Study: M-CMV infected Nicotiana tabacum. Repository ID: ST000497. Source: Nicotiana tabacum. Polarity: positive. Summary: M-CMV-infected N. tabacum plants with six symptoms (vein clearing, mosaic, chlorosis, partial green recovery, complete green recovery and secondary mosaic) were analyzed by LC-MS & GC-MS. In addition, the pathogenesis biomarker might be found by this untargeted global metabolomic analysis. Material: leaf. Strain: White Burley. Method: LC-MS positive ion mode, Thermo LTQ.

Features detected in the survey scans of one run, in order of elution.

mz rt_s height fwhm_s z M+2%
605.8 322 1.1e4 4 - -
635.5 322 1.0e4 3 - -
778.0 322 9.7e3 6 - -
929.3 322 9.6e3 3 - -
884.0 322 9.5e3 4 - -
245.3 322 9.2e3 7 - -
981.9 322 8.7e3 7 - -
890.6 322 8.6e3 11 - -
946.2 322 8.4e3 5 - -
260.2 322 8.0e3 4 - -
814.8 322 7.5e3 6 - -
200.3 322 2.6e4 2 - -
568.6 322 2.4e4 2 1 -
834.6 322 2.4e4 5 - -
839.5 322 1.6e4 8 - -
493.4 322 1.5e4 4 - -
241.3 322 1.2e4 9 - -
390.5 322 1.2e4 4 - -
647.9 322 1.2e4 9 - -
904.7 322 1.1e4 5 - -
828.5 322 1.0e4 5 - -
788.7 322 9.8e3 3 - -
716.6 322 9.6e3 6 - -
817.0 322 9.4e3 4 - -
948.9 322 9.2e3 6 - -
819.7 322 8.4e3 4 - -
975.7 322 8.3e3 4 - -
867.3 322 8.1e3 5 - -
445.5 322 1.4e4 5 - -
977.8 322 1.3e4 10 - -
641.9 322 1.3e4 4 - -
993.9 322 9.9e3 6 - -
446.6 322 9.9e3 3 - -
877.7 322 9.6e3 9 - -
740.6 322 9.3e3 3 - -
431.3 322 8.0e3 7 - -
849.9 322 8.0e3 3 - -
319.3 323 1.9e4 3 - -
908.1 323 1.4e4 6 - -
363.2 323 1.3e4 5 - -
975.1 323 1.3e4 1 - -
386.3 323 1.1e4 3 - -
889.7 323 1.0e4 6 - -
905.6 323 9.8e3 6 - -
921.8 323 9.4e3 8 - -
690.9 323 9.0e3 3 - -
796.2 323 8.9e3 7 - -
441.6 323 8.7e3 3 - -
955.8 323 8.7e3 4 - -
631.8 323 8.6e3 4 - -
971.2 323 8.3e3 3 - -
369.4 323 4.1e4 2 1 -
391.3 323 3.6e4 7 - -
423.3 323 3.2e4 4 1 -
387.2 323 2.9e4 2 1 -
903.4 323 2.2e4 3 - -
311.4 323 2.1e4 3 - -
793.9 323 1.9e4 4 - -
835.6 323 1.8e4 6 - -
759.5 323 1.5e4 4 - -
761.3 323 1.5e4 3 1 -
757.7 323 1.4e4 2 - -
825.4 323 1.1e4 6 - -
924.8 323 1.1e4 7 - -
976.6 323 1.1e4 10 - -
787.7 323 1.1e4 5 - -
212.2 323 1.0e4 10 - -
920.9 323 9.3e3 3 - -
427.4 323 9.0e3 5 - -
912.8 323 8.5e3 5 - -
812.8 323 8.3e3 4 - -
477.4 323 7.9e3 8 - -
782.6 323 7.5e3 2 - -
353.4 324 2.7e4 2 1 -
300.5 324 2.2e4 3 - -
881.4 324 1.9e4 4 - -
795.7 324 1.6e4 4 - -
936.6 324 1.2e4 3 - -
612.7 324 1.2e4 3 - -
390.2 324 1.0e4 5 - -
739.8 324 1.0e4 2 - -
608.5 324 1.0e4 2 - -
772.7 324 8.0e3 7 - -
984.0 324 7.9e3 5 1 -
717.7 324 2.8e4 2 1 -
511.4 324 2.0e4 2 - -
906.4 324 1.6e4 3 - -
744.8 324 1.5e4 4 - -
920.0 324 8.2e3 3 - -
818.9 324 8.0e3 8 - -
634.3 325 4.4e4 2 - -
560.6 325 3.4e4 2 - -
206.1 325 2.0e4 3 - -
577.7 325 1.7e4 4 - -
425.3 325 1.5e4 4 - -
385.6 325 1.2e4 7 - -
371.3 325 1.2e4 3 - -
397.1 325 3.7e4 2 1 -
300.2 325 3.4e4 2 - -
855.7 325 9.7e3 4 - -
995.7 325 9.4e3 7 - -
845.8 325 2.5e4 2 1 -
480.1 325 2.0e4 2 - -
696.7 325 1.5e4 2 - -
464.9 325 1.2e4 3 - -
816.6 325 1.2e4 2 - -
642.3 325 1.0e4 5 - -
876.6 325 9.0e3 6 - -
675.7 325 8.8e3 6 - -
518.5 326 2.9e4 2 1 18
286.3 326 2.1e4 9 - -
394.5 326 1.8e4 7 - -
540.5 326 1.7e4 2 1 -
587.1 326 1.5e4 3 - -
608.3 326 1.4e4 4 - -
860.9 326 1.4e4 5 - -
770.5 326 1.2e4 9 - -
996.8 326 1.2e4 5 - -
767.6 326 1.2e4 2 - -
947.8 326 1.0e4 7 - -
435.3 326 1.0e4 2 - -
192.2 326 8.3e3 15 - -
599.4 326 8.0e3 5 - -
837.7 326 7.9e3 3 - -
819.8 326 2.6e4 4 1 -
843.7 326 1.9e4 2 - -
945.7 326 1.8e4 5 - -
953.9 326 1.3e4 9 1 -
476.4 326 1.0e4 3 - -
664.8 326 9.4e3 4 - -
620.6 326 9.2e3 5 - -
957.8 326 9.1e3 11 - -
663.7 326 8.6e3 7 - -
814.3 326 8.4e3 4 - -
882.7 327 4.4e4 2 1 -
860.7 327 4.0e4 5 1 -
924.0 327 1.5e4 6 - -
814.7 327 1.1e4 4 - -
995.2 327 8.8e3 3 - -
606.6 327 8.8e3 2 - -
591.4 327 3.8e4 3 - -
908.7 327 2.8e4 3 - -
992.0 327 1.5e4 3 1 -
298.4 327 1.2e4 10 - -
264.3 327 9.0e3 2 - -
297.3 327 2.4e4 3 - -
958.8 327 1.1e4 3 - -
258.3 327 9.3e3 4 - -
881.6 327 9.0e3 3 - -
989.8 327 7.4e3 5 - -
696.2 328 2.1e4 2 1 -
807.7 328 7.6e3 5 - -
863.8 328 1.7e4 3 - -
300.4 329 3.4e4 2 - -
591.7 329 3.0e4 5 1 -
605.3 329 2.1e4 3 - -
315.5 329 1.9e4 5 - -
753.9 329 1.3e4 3 - -
718.8 329 1.2e4 2 - -
811.6 329 1.0e4 5 - -
719.9 329 1.0e4 3 - -
629.2 329 1.0e4 3 - -
338.2 329 2.6e4 2 - -
612.4 329 2.1e4 2 - -
627.4 329 1.5e4 4 - -
531.8 329 1.5e4 2 - -
397.4 329 1.4e4 4 - -
339.3 329 1.3e4 2 - -
367.4 329 1.1e4 4 - -
804.7 329 1.1e4 4 - -
921.7 329 9.5e3 5 - -
283.4 329 9.2e3 2 - -
406.3 329 8.4e3 6 - -
597.8 329 7.9e3 3 - -
398.4 329 7.7e3 5 - -
791.9 330 2.1e4 2 - -
777.4 330 2.0e4 2 - -
560.6 330 1.6e4 1 1 -
869.7 330 1.4e4 3 - -
642.6 330 1.1e4 5 - -
924.6 330 1.0e4 3 - -
750.2 330 8.9e3 3 - -
166.2 330 8.7e3 9 - -
601.1 330 8.0e3 4 - -
957.1 330 7.9e3 3 - -
829.9 330 2.5e4 2 - -
618.6 330 1.7e4 3 - -
619.6 330 1.4e4 2 - -
187.2 330 1.2e4 4 - -
628.3 330 1.2e4 5 - -
189.3 330 1.1e4 3 - -
810.6 330 1.0e4 6 - -
897.3 330 9.1e3 2 - -
737.6 330 8.4e3 6 - -
752.8 330 8.2e3 9 - -
542.6 330 3.6e4 2 1 -
840.6 330 1.8e4 8 - -
610.5 330 1.6e4 4 1 -
820.7 330 1.5e4 4 - -
286.4 330 1.4e4 7 - -
780.6 330 1.2e4 5 - -
787.8 330 9.9e3 2 - -
714.7 330 7.8e3 3 - -
740.5 331 3.0e4 2 1 -
393.4 331 2.1e4 2 - -
231.2 331 1.2e4 9 - -
479.5 331 1.1e4 4 - -
478.5 331 1.1e4 6 - -
825.7 331 9.9e3 5 - -
806.9 331 9.1e3 4 - -
500.6 331 9.1e3 3 - -
384.5 331 4.0e4 2 1 -
657.7 331 2.8e4 2 1 -
427.4 331 2.7e4 3 - -
902.7 331 2.5e4 5 - -
827.9 331 2.4e4 3 - -
803.9 331 2.0e4 4 - -
877.6 331 2.0e4 3 - -
815.8 331 1.9e4 7 1 -
646.4 331 1.8e4 3 - -
739.9 331 1.7e4 2 - -
922.9 331 1.6e4 3 - -
960.3 331 1.6e4 4 - -
972.8 331 1.5e4 4 - -
942.9 331 1.4e4 3 1 -
672.6 331 1.3e4 4 - -
647.5 331 1.3e4 4 - -
663.7 331 1.2e4 4 - -
854.5 331 1.1e4 6 - -
781.7 331 1.1e4 10 - -
727.8 331 1.0e4 8 - -
682.6 331 9.4e3 3 - -
293.4 331 8.6e3 3 - -
321.3 332 4.4e4 2 - -
303.5 332 4.4e4 4 - -
380.3 332 4.1e4 2 1 -
323.4 332 3.9e4 5 - -
426.3 332 3.9e4 5 - -
760.7 332 3.7e4 2 1 -
634.6 332 3.3e4 4 - -
678.7 332 3.1e4 4 1 -
331.5 332 3.0e4 2 - -
601.6 332 2.8e4 3 - -
599.6 332 2.7e4 3 - -
317.3 332 2.7e4 5 - -
546.5 332 2.6e4 2 - -
935.9 332 2.3e4 2 - -
122.9 332 2.2e4 5 - -
328.4 332 2.2e4 3 - -
596.9 332 2.2e4 3 - -
433.6 332 2.1e4 3 - -
783.8 332 2.0e4 3 1 -
539.6 332 2.0e4 3 - -
821.7 332 1.9e4 2 - -
863.7 332 1.8e4 2 - -
646.0 332 1.8e4 3 - -
685.6 332 1.8e4 5 - -
267.2 332 1.6e4 3 - -
313.4 332 1.6e4 1 - -
930.6 332 1.6e4 6 - -
775.9 332 1.5e4 6 - -
273.3 332 1.5e4 4 - -
683.7 332 1.5e4 9 - -
916.5 332 1.4e4 2 - -
430.7 332 1.4e4 4 - -
842.6 332 1.4e4 3 - -
551.6 332 1.4e4 6 - -
411.3 332 1.3e4 4 - -
917.9 332 1.3e4 3 1 -
967.2 332 1.3e4 6 - -
779.7 332 1.3e4 6 - -
344.5 332 1.2e4 5 - -
735.8 332 1.2e4 3 - -
730.7 332 1.1e4 5 - -
866.0 332 1.1e4 3 - -
549.5 332 1.1e4 5 - -
927.7 332 1.0e4 5 - -
613.3 332 9.2e3 3 - -
996.1 332 8.9e3 6 - -
707.6 332 8.5e3 4 - -
833.7 332 8.5e3 5 - -
438.5 332 8.4e3 5 - -
578.9 332 8.1e3 7 - -
995.0 332 7.9e3 2 - -
95.4 332 4.3e4 4 - -
290.4 332 3.8e4 2 - -
370.3 332 3.2e4 4 - -
702.6 332 3.2e4 10 - -
428.3 332 2.6e4 3 - -
502.6 332 2.0e4 4 1 -
288.3 332 2.0e4 3 - -
848.8 332 1.9e4 6 - -
590.8 332 1.9e4 4 - -
691.7 332 1.8e4 4 - -
507.6 332 1.6e4 3 - -
375.4 332 1.6e4 2 - -
458.4 332 1.6e4 3 - -
439.4 332 1.5e4 4 - -
283.4 332 1.4e4 3 - -
861.5 332 1.2e4 3 - -
421.6 332 1.2e4 3 - -
664.9 332 1.2e4 4 - -
812.0 332 1.1e4 4 - -
552.8 332 1.1e4 2 - -
415.5 332 9.6e3 3 - -
970.7 332 8.1e3 4 - -
455.5 332 7.7e3 5 - -
688.8 332 7.4e3 3 - -
336.5 332 3.9e4 2 - -
906.8 332 2.8e4 4 - -
376.5 332 2.1e4 3 - -
371.4 332 1.7e4 3 - -
414.5 332 1.3e4 3 - -
335.4 332 1.3e4 3 - -
921.0 332 1.1e4 3 - -
532.4 332 1.1e4 7 - -
369.4 332 1.0e4 5 - -
757.9 332 9.3e3 3 - -
718.7 332 9.0e3 3 - -
232.2 332 9.0e3 3 - -
558.7 332 8.4e3 5 - -
584.6 333 1.7e4 4 - -
841.8 333 1.5e4 5 - -
855.9 333 1.4e4 4 - -
567.8 333 1.3e4 5 - -
419.5 333 1.3e4 6 - -
636.6 333 1.3e4 2 - -
404.4 333 9.8e3 5 - -
602.6 333 8.9e3 10 - -
983.2 333 8.3e3 5 - -
172.2 333 2.6e4 3 - -
374.5 333 1.6e4 3 - -
892.4 333 1.4e4 5 - -
188.1 333 1.3e4 3 - -
742.7 333 1.3e4 12 - -
744.8 333 1.3e4 2 - -
399.4 333 1.2e4 5 - -
354.3 333 9.7e3 3 - -
582.5 333 9.4e3 4 - -
565.6 333 9.1e3 6 - -
195.3 333 8.6e3 4 - -
357.3 333 7.7e3 6 - -
905.9 334 4.0e4 7 1 -
352.5 334 3.2e4 3 - -
604.6 334 2.7e4 5 - -
785.8 334 2.1e4 4 - -
583.6 334 2.1e4 5 - -
294.9 334 1.4e4 4 - -
729.7 334 1.2e4 9 - -
598.6 334 7.7e3 7 - -
677.8 334 3.5e4 2 - -
904.8 334 3.0e4 6 - -
375.5 334 2.0e4 3 - -
609.8 334 1.6e4 5 - -
703.7 334 1.6e4 9 - -
228.3 334 9.8e3 9 - -
823.9 334 9.5e3 5 - -
200.9 335 2.5e4 17 - -
965.9 335 2.3e4 7 - -
324.5 335 1.5e4 4 - -
239.2 335 1.4e4 14 - -
811.5 335 9.0e3 6 - -
632.8 335 9.0e3 2 - -
223.2 335 8.8e3 10 - -
325.4 335 2.9e4 2 - -
320.3 335 2.2e4 3 - -
920.7 335 1.4e4 6 - -
812.6 335 1.2e4 3 - -
343.5 335 1.1e4 11 - -
929.3 335 1.0e4 5 - -
932.8 335 9.8e3 3 - -
362.3 335 8.6e3 4 - -
420.3 335 8.2e3 2 - -
379.3 335 1.6e4 4 - -
977.7 335 1.3e4 6 - -
784.5 335 1.3e4 4 - -
493.3 335 9.7e3 6 - -
566.9 335 8.8e3 4 - -
917.6 335 8.1e3 3 - -
880.6 336 1.4e4 5 - -
255.3 336 1.3e4 3 - -
118.2 336 1.0e4 3 - -
950.6 336 8.8e3 9 - -
648.9 336 7.8e3 3 - -
407.4 336 7.7e3 3 - -
289.4 336 3.0e4 2 - -
600.6 336 2.8e4 3 - -
906.3 336 2.7e4 4 - -
716.3 336 2.6e4 3 - -
844.7 336 2.6e4 4 - -
843.8 336 2.4e4 4 - -
889.8 336 1.9e4 4 1 -
164.3 336 1.9e4 8 - -
300.4 336 1.9e4 2 - -
644.6 336 1.8e4 4 - -
779.3 336 1.5e4 3 - -
645.7 336 1.5e4 3 - -
808.6 336 1.5e4 5 - -
462.4 336 1.5e4 3 - -
649.8 336 1.3e4 5 - -
